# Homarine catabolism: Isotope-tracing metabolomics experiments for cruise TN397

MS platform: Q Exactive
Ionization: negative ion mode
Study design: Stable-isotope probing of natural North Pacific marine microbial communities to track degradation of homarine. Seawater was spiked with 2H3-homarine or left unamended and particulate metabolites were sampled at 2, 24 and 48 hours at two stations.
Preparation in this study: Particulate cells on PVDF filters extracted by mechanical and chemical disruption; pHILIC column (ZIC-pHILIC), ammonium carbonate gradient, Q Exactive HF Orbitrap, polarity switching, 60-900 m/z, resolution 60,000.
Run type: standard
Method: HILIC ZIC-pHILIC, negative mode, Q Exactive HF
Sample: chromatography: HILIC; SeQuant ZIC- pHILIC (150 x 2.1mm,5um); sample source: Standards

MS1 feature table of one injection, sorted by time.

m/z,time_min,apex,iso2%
138.066,17.33,2.8e5,-
107.037,17.33,8.1e4,-
200.057,17.33,6.8e4,-
167.057,17.33,4.1e4,-
100.998,17.33,4.1e4,-
172.976,17.34,8.4e4,-
157.011,17.34,6.5e4,-
141.030,17.34,5.6e4,-
125.071,17.34,5.0e4,-
176.082,17.36,6.9e4,-
199.074,17.36,6.3e4,-
126.019,17.36,3.8e4,-
108.019,17.37,4.2e5,-
121.040,17.37,3.4e5,-
101.060,17.37,2.4e5,-
114.019,17.37,2.1e5,-
94.004,17.37,1.8e5,-
173.083,17.37,1.5e5,-
61.036,17.37,1.2e5,-
191.057,17.37,1.1e5,-
135.019,17.37,9.7e4,-
159.030,17.37,7.4e4,-
148.062,17.37,6.9e4,-
66.017,17.37,5.6e4,-
230.105,17.37,5.6e4,-
123.030,17.37,5.3e4,-
147.056,17.37,5.3e4,-
151.070,17.37,4.6e4,-
153.066,17.37,3.9e4,-
144.056,17.39,1.9e5,-
82.960,17.39,8.0e4,-
143.035,17.39,7.2e4,-
203.093,17.39,6.3e4,-
204.089,17.39,6.3e4,-
241.085,17.39,5.1e4,-
123.067,17.39,5.0e4,-
226.074,17.39,4.7e4,-
182.047,17.39,4.6e4,-
136.014,17.39,4.6e4,-
220.084,17.39,4.2e4,-
130.040,17.40,4.5e5,-
118.040,17.40,4.5e5,-
133.984,17.40,1.9e5,-
162.078,17.40,7.4e4,-
225.089,17.40,7.2e4,-
96.044,17.40,6.2e4,-
112.985,17.40,5.1e4,-
93.020,17.40,4.8e4,-
219.088,17.40,4.7e4,-
185.046,17.40,4.3e4,-
176.057,17.42,8.2e4,-
122.071,17.42,6.7e4,-
122.024,17.42,4.3e4,-
61.027,17.45,9.5e4,-
109.003,17.45,4.4e4,-
78.918,17.47,5.1e4,-
256.947,17.47,3.8e4,-
127.014,17.48,4.1e4,-
112.936,17.51,2.0e5,-
61.043,17.51,5.1e4,-
93.000,17.53,4.2e4,-
211.074,17.54,5.1e4,-
243.100,17.54,5.0e4,-
162.030,17.54,4.9e4,-
155.045,17.54,4.8e4,-
153.030,17.54,4.2e4,-
167.057,17.54,3.9e4,-
188.057,17.56,9.3e4,-
176.082,17.56,6.2e4,-
93.045,17.56,5.8e4,-
61.007,17.56,5.1e4,-
80.024,17.56,5.0e4,-
118.004,17.56,4.3e4,-
168.077,17.56,4.3e4,-
137.071,17.56,4.0e4,-
126.019,17.56,3.9e4,-
213.088,17.57,5.5e4,-
115.006,17.57,4.4e4,-
135.982,17.57,4.0e4,-
208.950,17.59,4.7e4,-
91.021,17.60,2.5e5,-
61.017,17.62,4.3e5,-
149.054,17.63,5.7e4,-
137.054,17.63,5.3e4,-
97.003,17.65,6.4e4,-
92.013,17.65,4.8e4,-
229.084,17.65,4.5e4,-
141.066,17.68,5.1e4,-
61.001,17.71,4.4e5,-
76.990,17.71,4.3e5,-
111.019,17.71,2.8e5,-
146.072,17.71,1.9e5,-
200.057,17.71,7.8e4,-
176.046,17.71,6.8e4,-
199.062,17.71,6.7e4,-
180.077,17.71,5.7e4,-
139.062,17.71,4.6e4,-
146.046,17.71,4.4e4,-
156.041,17.71,4.3e4,-
123.030,17.71,4.3e4,-
116.024,17.73,2.1e5,-
198.078,17.73,1.5e5,-
137.046,17.73,1.1e5,-
169.051,17.73,7.6e4,-
119.035,17.73,7.2e4,-
196.062,17.73,6.6e4,-
263.912,17.73,6.0e4,-
165.041,17.73,5.0e4,-
132.039,17.73,4.5e4,-
171.138,17.74,5.7e4,-
205.160,17.74,4.7e4,-
99.008,17.74,4.3e4,-
99.055,17.74,4.3e4,-
61.027,17.76,9.1e4,-
214.081,17.76,7.4e4,-
213.088,17.76,4.7e4,-
219.089,17.76,3.8e4,-
222.930,17.77,5.8e4,-
112.051,17.77,4.7e4,-
217.073,17.77,4.6e4,-
78.918,17.79,4.7e4,-
211.074,17.82,6.0e4,-
112.003,17.82,4.7e4,-
239.106,17.83,3.9e4,-
153.030,17.83,3.8e4,-
135.038,17.85,5.1e4,-
127.014,17.85,4.1e4,-
66.017,17.88,5.8e4,-
92.013,17.88,5.5e4,-
137.054,17.88,5.2e4,-
168.041,17.88,5.2e4,-
190.062,17.88,4.4e4,-
188.094,17.88,4.2e4,-
136.014,17.88,4.0e4,-
164.065,17.88,3.9e4,-
107.037,17.91,1.0e5,-
96.019,17.91,5.8e4,-
213.089,17.91,5.7e4,-
109.051,17.91,4.4e4,-
109.003,17.91,3.9e4,-
111.055,17.93,4.6e5,-
98.024,17.93,3.8e5,-
135.067,17.93,1.2e5,-
61.004,17.93,6.6e4,-
176.082,17.93,6.3e4,-
180.077,17.93,5.2e4,-
114.055,17.93,4.4e4,-
102.019,17.93,4.3e4,-
123.067,17.93,4.2e4,-
116.034,17.94,6.9e4,-
149.962,17.94,5.4e4,-
91.031,17.94,5.2e4,-
103.029,17.94,4.7e4,-
146.046,17.94,4.5e4,-
115.003,17.94,4.4e4,-
88.039,17.96,3.8e4,-
118.004,17.97,6.2e4,-
147.056,17.97,5.3e4,-
232.084,17.97,4.7e4,-
156.942,17.97,4.6e4,-
115.006,17.99,6.3e4,-
93.000,17.99,5.9e4,-
61.005,17.99,5.3e4,-
93.020,17.99,5.2e4,-
119.048,17.99,3.8e4,-
229.084,18.00,3.9e4,-
164.065,18.02,4.8e4,-
149.054,18.04,7.0e4,-
225.089,18.04,6.8e4,-
125.035,18.05,3.0e5,-
138.066,18.05,2.5e5,-
191.093,18.05,7.3e4,-
200.057,18.05,6.3e4,-
153.030,18.05,5.2e4,-
91.039,18.05,4.6e4,-
226.073,18.05,3.9e4,-
108.032,18.05,3.8e4,-
158.035,18.07,7.2e4,-
207.953,18.07,4.6e4,-
157.051,18.08,3.9e5,-
172.051,18.08,6.6e4,-
199.073,18.08,4.8e4,-
134.981,18.10,2.0e5,-
165.077,18.10,9.9e4,-
61.027,18.10,8.6e4,-
84.044,18.10,7.0e4,-
92.026,18.10,5.0e4,-
112.985,18.10,4.3e4,-
149.035,18.11,6.1e4,-
218.068,18.11,4.7e4,-
205.160,18.13,4.5e4,-
61.005,18.14,5.8e4,-
188.094,18.14,5.4e4,-
192.972,18.16,1.0e5,-
123.030,18.16,5.8e4,-
124.059,18.16,4.0e4,-
97.040,18.17,4.4e5,-
61.027,18.17,8.8e4,-
127.014,18.17,6.3e4,-
176.057,18.17,6.2e4,-
